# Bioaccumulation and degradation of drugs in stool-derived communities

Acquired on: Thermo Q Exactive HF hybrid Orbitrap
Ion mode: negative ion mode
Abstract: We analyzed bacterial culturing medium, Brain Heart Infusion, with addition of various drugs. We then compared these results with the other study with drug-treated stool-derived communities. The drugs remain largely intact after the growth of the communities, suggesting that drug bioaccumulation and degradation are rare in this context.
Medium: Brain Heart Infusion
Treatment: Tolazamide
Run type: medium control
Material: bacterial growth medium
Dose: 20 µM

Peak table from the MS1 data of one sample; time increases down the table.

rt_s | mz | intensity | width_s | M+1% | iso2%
116 | 271.111 | 1.4e5 | 5 | - | -
116 | 249.019 | 1.3e5 | 7 | - | -
116 | 361.162 | 8.7e5 | 4 | 17 | 26
116 | 228.101 | 7.2e5 | 4 | - | -
116 | 61.987 | 6.6e5 | 12 | - | -
116 | 429.145 | 6.5e5 | 3 | 25 | -
116 | 472.194 | 6.2e5 | 4 | 21 | -
116 | 157.036 | 5.5e5 | 3 | - | -
116 | 172.097 | 5.3e5 | 4 | - | -
116 | 466.148 | 4.7e5 | 3 | - | -
116 | 175.024 | 4.2e5 | 9 | - | -
116 | 132.056 | 4.0e5 | 3 | - | -
116 | 211.028 | 3.3e5 | 20 | - | -
116 | 404.183 | 2.5e5 | 3 | - | -
116 | 113.803 | 2.5e5 | 3 | - | -
116 | 385.148 | 2.5e5 | 3 | - | -
116 | 295.091 | 2.4e5 | 7 | - | -
116 | 204.070 | 2.3e5 | 2 | - | -
116 | 167.001 | 2.3e5 | 10 | - | -
116 | 552.199 | 2.1e5 | 3 | - | -
116 | 113.806 | 2.1e5 | 3 | - | -
116 | 311.065 | 2.0e5 | 5 | - | -
116 | 135.970 | 2.0e5 | 9 | - | -
116 | 402.152 | 1.7e5 | 5 | - | -
116 | 303.120 | 1.6e5 | 5 | - | -
116 | 381.020 | 1.4e5 | 5 | - | -
116 | 267.010 | 1.3e5 | 11 | - | -
116 | 248.080 | 1.3e5 | 4 | - | -
116 | 111.008 | 1.3e5 | 3 | - | -
117 | 152.986 | 1.4e6 | 3 | - | -
117 | 263.081 | 1.3e6 | 5 | 12 | 31
117 | 293.115 | 5.9e5 | 3 | - | -
117 | 200.092 | 5.9e5 | 8 | 15 | -
117 | 425.205 | 4.1e5 | 4 | 19 | -
117 | 471.262 | 2.9e5 | 3 | - | -
117 | 131.034 | 2.6e5 | 11 | - | -
117 | 521.226 | 2.0e5 | 3 | - | -
117 | 194.012 | 1.9e5 | 4 | - | -
117 | 416.204 | 1.7e5 | 5 | - | -
117 | 498.290 | 1.4e5 | 3 | - | -
117 | 571.289 | 1.3e5 | 1 | - | -
117 | 639.315 | 1.3e5 | 3 | - | -
117 | 629.237 | 4.7e5 | 2 | 35 | -
117 | 429.199 | 3.9e5 | 3 | - | -
117 | 572.273 | 2.2e5 | 3 | - | -
117 | 430.183 | 1.3e5 | 5 | - | -
118 | 373.034 | 3.6e5 | 7 | - | -
118 | 390.240 | 2.2e5 | 3 | - | -
118 | 494.179 | 2.1e5 | 3 | - | -
118 | 201.088 | 1.3e6 | 5 | 9 | -
118 | 202.072 | 5.2e5 | 15 | - | -
118 | 386.157 | 3.7e5 | 5 | - | -
118 | 315.082 | 2.6e5 | 5 | - | -
118 | 88.039 | 1.8e5 | 15 | - | -
118 | 602.321 | 1.4e5 | 4 | - | -
118 | 148.051 | 1.4e5 | 2 | - | -
118 | 188.092 | 6.5e5 | 8 | 11 | -
118 | 154.980 | 4.1e5 | 5 | - | -
118 | 570.352 | 4.0e5 | 3 | 33 | -
118 | 185.056 | 2.3e5 | 6 | - | -
118 | 252.948 | 2.2e5 | 7 | - | -
118 | 323.092 | 1.9e5 | 4 | - | -
118 | 173.071 | 1.9e5 | 2 | - | -
118 | 381.152 | 1.7e5 | 3 | - | -
118 | 257.089 | 1.6e5 | 3 | - | -
119 | 225.061 | 1.0e6 | 6 | - | -
119 | 255.072 | 1.0e6 | 3 | 11 | -
119 | 174.040 | 3.6e5 | 13 | - | -
119 | 290.071 | 3.5e5 | 3 | - | -
119 | 311.140 | 3.1e5 | 3 | - | -
119 | 181.098 | 1.3e5 | 3 | - | -
119 | 269.088 | 1.3e5 | 3 | - | -
119 | 477.247 | 4.9e5 | 2 | 29 | -
119 | 283.120 | 2.7e5 | 2 | - | -
119 | 182.068 | 1.5e5 | 3 | - | -
119 | 181.017 | 1.5e5 | 6 | - | -
119 | 722.375 | 1.5e5 | 3 | - | -
119 | 554.273 | 1.3e5 | 3 | - | -
120 | 158.045 | 1.3e6 | 5 | 7 | -
120 | 338.110 | 7.9e5 | 3 | 14 | -
120 | 313.114 | 6.0e5 | 5 | - | -
120 | 285.113 | 3.9e5 | 2 | - | -
120 | 456.234 | 3.7e5 | 3 | 21 | -
120 | 213.034 | 3.2e5 | 5 | - | -
120 | 363.129 | 2.8e5 | 2 | - | -
120 | 198.077 | 2.7e5 | 3 | - | -
120 | 439.293 | 2.5e5 | 4 | 23 | -
120 | 522.304 | 2.3e5 | 3 | - | -
120 | 325.152 | 2.3e5 | 3 | - | -
120 | 378.217 | 2.2e5 | 3 | 22 | -
120 | 296.100 | 1.9e5 | 3 | - | -
120 | 163.061 | 1.8e5 | 4 | - | -
120 | 271.130 | 1.7e5 | 6 | - | -
120 | 405.236 | 1.6e5 | 4 | - | -
120 | 312.132 | 1.6e5 | 2 | - | -
120 | 149.045 | 1.5e5 | 8 | - | -
120 | 187.018 | 1.5e5 | 3 | - | -
120 | 287.110 | 1.5e5 | 2 | - | -
120 | 349.060 | 1.5e5 | 2 | - | -
120 | 275.058 | 1.4e5 | 6 | - | -
120 | 94.980 | 1.0e6 | 4 | - | -
120 | 184.072 | 6.5e5 | 5 | - | -
120 | 219.077 | 3.6e5 | 4 | - | -
120 | 368.194 | 3.4e5 | 3 | - | -
120 | 414.200 | 3.2e5 | 3 | - | -
120 | 71.013 | 2.9e5 | 7 | - | -
120 | 114.055 | 2.8e5 | 5 | - | -
120 | 250.133 | 2.6e5 | 2 | - | -
120 | 275.071 | 2.4e5 | 4 | - | -
120 | 404.171 | 2.0e5 | 3 | - | -
120 | 169.098 | 1.9e5 | 2 | - | -
120 | 62.283 | 1.7e5 | 2 | - | -
120 | 62.285 | 1.7e5 | 2 | - | -
120 | 271.145 | 1.6e5 | 3 | - | -
120 | 431.192 | 1.5e5 | 4 | - | -
120 | 393.098 | 1.5e5 | 4 | - | -
120 | 366.109 | 1.3e5 | 6 | - | -
120 | 241.083 | 9.1e5 | 4 | 12 | -
120 | 493.315 | 2.2e5 | 3 | - | -
120 | 275.045 | 2.0e5 | 3 | - | -
120 | 411.108 | 1.9e5 | 4 | - | -
120 | 590.251 | 1.4e5 | 2 | - | -
120 | 123.056 | 1.4e5 | 4 | - | -
121 | 242.052 | 4.2e5 | 7 | - | -
121 | 298.130 | 3.7e5 | 3 | - | -
121 | 157.014 | 2.2e5 | 7 | - | -
121 | 388.209 | 2.1e5 | 5 | - | -
121 | 530.239 | 2.0e5 | 3 | - | -
121 | 248.023 | 1.9e5 | 6 | - | -
121 | 468.247 | 1.7e5 | 5 | - | -
121 | 399.225 | 1.4e5 | 4 | - | -
121 | 367.105 | 4.7e5 | 4 | 16 | -
121 | 625.303 | 4.2e5 | 3 | 34 | -
121 | 198.088 | 2.3e5 | 3 | - | -
121 | 143.034 | 2.3e5 | 6 | - | -
121 | 352.163 | 1.8e5 | 2 | - | -
121 | 258.052 | 1.3e5 | 4 | - | -
122 | 306.157 | 7.8e5 | 2 | - | -
122 | 214.083 | 1.3e6 | 3 | - | -
122 | 372.157 | 5.3e5 | 3 | 21 | -
122 | 279.148 | 5.1e5 | 2 | - | -
122 | 60.793 | 4.8e5 | 3 | - | -
122 | 60.792 | 4.2e5 | 3 | - | -
122 | 458.263 | 3.9e5 | 2 | - | -
122 | 343.096 | 3.7e5 | 3 | - | -
122 | 244.169 | 2.9e5 | 3 | - | -
122 | 299.034 | 2.9e5 | 4 | - | -
122 | 397.209 | 2.8e5 | 3 | - | -
122 | 306.167 | 2.3e5 | 3 | - | -
122 | 195.113 | 2.1e5 | 3 | - | -
122 | 311.159 | 2.0e5 | 3 | - | -
122 | 199.181 | 2.0e5 | 3 | - | -
122 | 78.779 | 1.8e5 | 6 | - | -
122 | 402.225 | 1.6e5 | 3 | - | -
122 | 78.781 | 1.5e5 | 6 | - | -
122 | 281.145 | 1.4e5 | 3 | - | -
122 | 406.235 | 1.4e5 | 6 | - | -
122 | 418.256 | 1.3e5 | 2 | - | -
123 | 340.224 | 1.4e6 | 9 | 19 | -
123 | 316.167 | 7.2e5 | 3 | - | -
123 | 582.315 | 3.3e5 | 3 | 46 | -
123 | 690.384 | 2.9e5 | 2 | - | -
123 | 450.236 | 1.7e5 | 3 | - | -
123 | 538.362 | 1.6e5 | 2 | - | -
123 | 289.104 | 1.5e5 | 3 | - | -
123 | 887.469 | 9.0e5 | 3 | 55 | 15
123 | 376.224 | 7.5e5 | 3 | 33 | -
123 | 346.141 | 4.4e5 | 3 | - | -
123 | 247.039 | 4.0e5 | 3 | - | -
123 | 399.262 | 3.1e5 | 3 | - | -
123 | 354.141 | 2.9e5 | 4 | - | -
123 | 443.204 | 1.4e5 | 2 | - | -
123 | 454.217 | 1.3e5 | 6 | - | -
123 | 283.120 | 1.3e6 | 2 | 19 | -
123 | 329.126 | 3.2e5 | 2 | - | -
123 | 212.093 | 2.6e5 | 4 | - | -
123 | 496.314 | 1.8e5 | 3 | - | -
123 | 489.272 | 1.3e5 | 6 | - | -
124 | 230.103 | 1.3e6 | 4 | 12 | -
124 | 266.115 | 5.2e5 | 3 | 12 | -
124 | 235.120 | 5.1e5 | 2 | - | -
124 | 390.168 | 2.5e5 | 3 | - | -
124 | 226.862 | 1.3e6 | 2 | - | -
124 | 144.909 | 9.3e5 | 2 | - | -
124 | 192.077 | 6.9e5 | 3 | 10 | -
124 | 216.930 | 3.0e5 | 6 | - | -
124 | 246.848 | 2.4e5 | 3 | - | -
124 | 344.097 | 2.2e5 | 3 | - | -
124 | 225.865 | 2.0e5 | 2 | - | -
124 | 324.791 | 1.6e5 | 2 | - | -
124 | 143.901 | 1.4e5 | 2 | - | -
125 | 231.932 | 9.8e5 | 22 | - | -
125 | 80.964 | 2.9e5 | 3 | - | -
125 | 523.125 | 2.6e5 | 3 | - | -
125 | 267.092 | 1.0e6 | 2 | 11 | -
125 | 165.076 | 6.5e5 | 3 | - | -
125 | 412.209 | 4.6e5 | 3 | 16 | -
125 | 240.099 | 4.1e5 | 3 | - | -
125 | 306.157 | 3.6e5 | 3 | - | -
125 | 211.082 | 3.6e5 | 3 | - | -
125 | 421.137 | 3.2e5 | 2 | 22 | -
125 | 352.163 | 2.4e5 | 2 | - | -
125 | 187.941 | 2.0e5 | 15 | - | -
125 | 268.032 | 1.9e5 | 4 | - | -
125 | 434.158 | 1.6e5 | 5 | - | -
125 | 313.098 | 1.6e5 | 3 | - | -
125 | 125.024 | 1.5e5 | 3 | - | -
125 | 279.070 | 1.4e5 | 3 | - | -
125 | 315.128 | 1.3e5 | 3 | - | -
126 | 373.069 | 1.4e6 | 3 | 12 | -
126 | 519.159 | 1.2e6 | 2 | 24 | 8
126 | 467.080 | 1.1e6 | 2 | 17 | -
126 | 634.325 | 8.0e5 | 3 | 34 | 8
126 | 322.072 | 6.9e5 | 3 | 12 | -
126 | 295.053 | 4.0e5 | 3 | - | -
126 | 537.239 | 3.3e5 | 2 | - | -
126 | 575.204 | 3.2e5 | 3 | 22 | -
126 | 332.114 | 2.0e5 | 2 | - | -
126 | 358.083 | 2.0e5 | 2 | - | -
126 | 439.139 | 2.0e5 | 4 | - | -
126 | 487.187 | 1.9e5 | 3 | - | -
126 | 391.221 | 1.5e5 | 3 | - | -
126 | 297.050 | 1.4e5 | 3 | - | -
126 | 173.056 | 1.3e6 | 3 | 6 | 4
126 | 316.167 | 1.2e6 | 2 | 18 | -
126 | 442.217 | 4.1e5 | 3 | - | -
126 | 143.045 | 3.5e5 | 3 | - | -
126 | 124.040 | 3.1e5 | 28 | - | -
126 | 391.149 | 2.6e5 | 2 | - | -
126 | 364.201 | 2.3e5 | 3 | - | -
126 | 215.086 | 2.1e5 | 4 | - | -
126 | 763.371 | 2.0e5 | 2 | - | -
126 | 413.277 | 1.7e5 | 6 | - | -
126 | 588.308 | 1.4e5 | 2 | - | -
126 | 230.114 | 1.3e5 | 3 | - | -
126 | 509.237 | 3.8e5 | 3 | 32 | -
126 | 145.991 | 2.1e5 | 4 | - | -
126 | 375.121 | 2.1e5 | 3 | - | -
126 | 539.268 | 1.8e5 | 3 | - | -
126 | 191.002 | 1.6e5 | 3 | - | -
126 | 527.157 | 1.6e5 | 2 | - | -
126 | 317.007 | 1.3e5 | 6 | - | -
127 | 493.188 | 3.3e5 | 2 | - | -
127 | 404.113 | 2.4e5 | 3 | - | -
127 | 112.964 | 1.6e5 | 6 | - | -
127 | 498.257 | 1.4e5 | 3 | - | -
127 | 125.035 | 1.3e5 | 3 | - | -
127 | 188.035 | 1.3e5 | 2 | - | -
127 | 228.099 | 1.5e6 | 3 | 11 | -
127 | 441.236 | 8.5e5 | 3 | 18 | -
127 | 245.114 | 8.3e5 | 5 | 12 | -
127 | 259.130 | 7.2e5 | 6 | 15 | -
127 | 234.101 | 6.3e5 | 3 | - | -
127 | 153.066 | 3.4e5 | 3 | - | -
127 | 281.125 | 2.3e5 | 2 | - | -
127 | 264.076 | 2.1e5 | 3 | - | -
127 | 303.050 | 1.9e5 | 3 | - | -
127 | 501.186 | 1.6e5 | 2 | - | -
127 | 454.232 | 1.5e5 | 3 | - | -
127 | 135.030 | 1.4e5 | 3 | - | -
128 | 405.224 | 1.3e6 | 3 | 18 | -
128 | 261.055 | 7.9e5 | 3 | 6 | -
128 | 61.987 | 5.6e5 | 7 | - | -
128 | 100.003 | 3.8e5 | 4 | - | -
128 | 671.306 | 2.9e5 | 3 | 43 | -
128 | 443.178 | 1.3e5 | 3 | - | -
128 | 139.984 | 1.0e6 | 3 | - | -
128 | 342.167 | 9.3e5 | 3 | 16 | -
128 | 358.181 | 4.0e5 | 7 | 19 | -
128 | 264.088 | 2.9e5 | 3 | 21 | -
128 | 412.134 | 2.3e5 | 3 | - | -
128 | 348.193 | 2.0e5 | 3 | - | -
128 | 429.218 | 1.8e5 | 5 | 33 | -
128 | 385.246 | 1.8e5 | 3 | - | -
128 | 392.220 | 1.7e5 | 4 | - | -
128 | 361.137 | 1.5e5 | 3 | - | -
128 | 440.201 | 1.4e5 | 5 | - | -
129 | 314.184 | 1.2e6 | 3 | 13 | -
129 | 219.008 | 4.6e5 | 3 | - | -
129 | 322.131 | 3.4e5 | 2 | - | -
129 | 317.135 | 1.8e5 | 4 | - | -
129 | 302.162 | 1.6e5 | 2 | - | -
129 | 587.330 | 1.5e5 | 3 | - | -
129 | 362.209 | 1.4e5 | 2 | - | -
129 | 295.112 | 7.2e5 | 3 | 18 | -
129 | 526.234 | 3.5e5 | 2 | - | -
129 | 195.114 | 2.0e5 | 2 | - | -
129 | 302.151 | 6.7e5 | 2 | - | -
129 | 378.143 | 5.5e5 | 4 | 18 | -
129 | 536.262 | 2.1e5 | 2 | - | -
129 | 415.220 | 1.6e5 | 4 | - | -
129 | 678.383 | 1.5e5 | 2 | - | -
130 | 344.146 | 8.0e5 | 3 | 15 | -
130 | 296.100 | 6.4e5 | 2 | - | -
130 | 233.169 | 6.1e5 | 3 | 11 | -
130 | 424.184 | 5.5e5 | 2 | - | -
130 | 333.029 | 3.0e5 | 2 | - | -
130 | 214.072 | 2.9e5 | 5 | - | -
130 | 477.272 | 2.7e5 | 3 | 30 | -
130 | 439.208 | 2.2e5 | 3 | - | -
130 | 505.194 | 2.2e5 | 6 | - | -
130 | 113.006 | 2.2e5 | 6 | - | -
130 | 215.140 | 2.0e5 | 4 | - | -
130 | 183.092 | 1.9e5 | 2 | - | -
130 | 309.121 | 1.7e5 | 2 | - | -
130 | 367.162 | 1.7e5 | 3 | - | -
130 | 197.056 | 1.7e5 | 4 | - | -
130 | 280.083 | 1.7e5 | 2 | - | -
130 | 331.081 | 1.7e5 | 2 | - | -
130 | 222.044 | 1.5e5 | 2 | - | -
130 | 437.277 | 1.1e6 | 6 | 21 | -
130 | 233.035 | 3.5e5 | 3 | - | -
130 | 535.278 | 1.4e5 | 2 | - | -
131 | 360.195 | 6.7e5 | 3 | 17 | -
131 | 197.012 | 6.2e5 | 6 | - | -
131 | 197.066 | 3.2e5 | 3 | - | -
131 | 219.088 | 3.1e5 | 2 | - | -
131 | 203.067 | 3.0e5 | 6 | - | -
131 | 552.268 | 2.9e5 | 2 | - | -
131 | 412.173 | 2.3e5 | 4 | 28 | -
131 | 383.194 | 2.3e5 | 12 | - | -
131 | 579.351 | 2.2e5 | 2 | - | -
131 | 522.330 | 2.2e5 | 3 | - | -
131 | 265.054 | 2.0e5 | 2 | - | -
131 | 399.261 | 1.9e5 | 4 | - | -
131 | 470.214 | 1.7e5 | 3 | - | -
131 | 431.230 | 1.7e5 | 4 | - | -
131 | 255.065 | 1.7e5 | 2 | - | -
131 | 443.288 | 1.4e5 | 3 | - | -
131 | 655.383 | 1.3e5 | 2 | - | -
131 | 151.060 | 4.5e5 | 3 | - | -
132 | 299.866 | 2.1e5 | 2 | - | -
132 | 151.039 | 2.0e5 | 2 | - | -
132 | 419.170 | 1.4e5 | 2 | - | -
132 | 209.833 | 5.9e5 | 2 | - | -
132 | 253.827 | 4.4e5 | 2 | - | -
132 | 256.822 | 4.4e5 | 2 | - | -
132 | 302.162 | 4.3e5 | 2 | - | -
132 | 486.203 | 4.1e5 | 2 | - | -
132 | 258.819 | 4.0e5 | 2 | - | -
132 | 219.845 | 3.5e5 | 3 | - | -
132 | 205.073 | 3.2e5 | 2 | - | -
132 | 257.151 | 3.1e5 | 2 | - | -
132 | 132.867 | 3.1e5 | 6 | - | -
132 | 197.757 | 3.1e5 | 3 | - | -
132 | 133.015 | 3.0e5 | 3 | - | -
132 | 397.245 | 2.8e5 | 6 | - | -
132 | 353.146 | 2.8e5 | 2 | - | -
132 | 401.204 | 2.6e5 | 2 | - | -
132 | 262.072 | 1.8e5 | 2 | - | -
132 | 200.805 | 1.6e5 | 5 | - | -
132 | 256.119 | 1.1e6 | 3 | - | -
132 | 376.151 | 1.1e6 | 2 | 25 | -
132 | 350.185 | 1.1e6 | 4 | 20 | 40
132 | 180.066 | 1.0e6 | 2 | - | -
132 | 259.049 | 9.1e5 | 2 | - | -
132 | 380.196 | 8.0e5 | 2 | - | -
132 | 227.049 | 7.8e5 | 3 | - | -
132 | 545.283 | 6.4e5 | 2 | - | -
132 | 338.139 | 6.3e5 | 2 | - | -
132 | 374.115 | 6.1e5 | 2 | - | -
132 | 344.219 | 4.9e5 | 4 | - | -
132 | 198.808 | 4.5e5 | 3 | - | -
132 | 360.133 | 4.5e5 | 2 | - | -
132 | 98.798 | 4.3e5 | 2 | - | -
132 | 228.088 | 3.8e5 | 4 | - | -
132 | 196.811 | 3.7e5 | 3 | - | -
132 | 473.254 | 3.6e5 | 2 | - | -
132 | 98.800 | 3.5e5 | 2 | - | -
132 | 125.872 | 3.5e5 | 3 | - | -
132 | 426.236 | 3.5e5 | 2 | - | -
132 | 292.096 | 3.4e5 | 2 | - | -
132 | 162.849 | 3.3e5 | 1 | - | -
132 | 333.130 | 3.2e5 | 3 | - | -
132 | 348.193 | 2.9e5 | 3 | - | -
132 | 192.033 | 2.7e5 | 2 | - | -
132 | 239.044 | 2.6e5 | 6 | - | -
132 | 221.903 | 2.5e5 | 3 | - | -
132 | 201.088 | 2.3e5 | 3 | - | -
132 | 261.046 | 2.2e5 | 2 | - | -
132 | 302.066 | 2.2e5 | 2 | - | -
132 | 359.147 | 2.1e5 | 3 | - | -
132 | 256.130 | 2.0e5 | 2 | - | -
132 | 315.156 | 1.8e5 | 10 | - | -
132 | 185.031 | 1.7e5 | 5 | - | -
132 | 386.194 | 1.6e5 | 1 | - | -
132 | 369.106 | 1.6e5 | 4 | - | -
132 | 180.899 | 1.4e5 | 3 | - | -
133 | 356.129 | 1.5e6 | 3 | 16 | -
133 | 402.118 | 1.3e6 | 2 | - | -
133 | 392.105 | 1.3e6 | 2 | - | -
133 | 302.151 | 1.2e6 | 2 | 19 | -
133 | 687.421 | 1.1e6 | 3 | 38 | -
133 | 592.291 | 9.4e5 | 2 | - | -
133 | 427.220 | 8.9e5 | 2 | - | -
133 | 463.197 | 8.7e5 | 2 | - | -
133 | 338.128 | 8.6e5 | 2 | - | -
133 | 266.091 | 8.2e5 | 3 | - | -
133 | 177.040 | 7.3e5 | 4 | - | -
133 | 230.114 | 6.9e5 | 3 | - | -
